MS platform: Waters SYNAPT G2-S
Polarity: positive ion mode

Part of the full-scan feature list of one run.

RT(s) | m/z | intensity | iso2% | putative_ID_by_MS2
494 | 565.3086 | 2.5e4 | - |
494 | 361.2337 | 1.4e4 | - |
494 | 343.2235 | 9.4e3 | - |
494 | 373.1973 | 3.7e3 | - |
494 | 526.3109 | 3.1e3 | - |
494 | 264.2676 | 1.8e3 | - |
499 | 401.3427 | 1.2e4 | - |
499 | 321.2414 | 4.4e3 | - |
499 | 293.2091 | 2.5e3 | - |
499 | 140.0683 | 2.5e3 | - |
499 | 339.1125 | 2.1e3 | - |
502 | 643.2820 | 1.8e4 | 27 |
502 | 464.2806 | 1.6e4 | - |
502 | 623.3135 | 1.6e4 | 9 |
502 | 583.3209 | 1.4e4 | - |
502 | 341.3037 | 9.0e3 | - |
502 | 397.3074 | 6.8e3 | - |
502 | 522.2829 | 4.1e3 | - |
502 | 317.2085 | 3.0e3 | - |
502 | 141.9834 | 2.8e3 | - |
502 | 645.3297 | 2.7e3 | - |
502 | 124.9645 | 2.7e3 | - |
502 | 383.2154 | 2.6e3 | - |
502 | 482.2918 | 2.4e3 | - |
502 | 659.2506 | 1.9e3 | - |
502 | 259.1670 | 1.7e3 | - |
507 | 494.3218 | 5.6e5 | 4 |
507 | 516.3034 | 9.7e4 | - |
507 | 457.2305 | 1.7e4 | - |
507 | 359.2391 | 1.1e4 | - |
507 | 533.2815 | 4.0e3 | - |
511 | 502.2909 | 1.3e6 | - |
511 | 361.2723 | 1.0e6 | - |
511 | 184.0732 | 4.2e5 | - |
511 | 545.3405 | 3.6e5 | - |
511 | 337.2727 | 3.0e5 | - |
511 | 526.2900 | 1.3e5 | - | LPE 22:6, C27H44NO7P [M+H]+
511 | 385.2721 | 8.6e4 | - | C25H37O3+
511 | 479.2944 | 4.6e4 | - |
511 | 525.2757 | 3.0e4 | - |
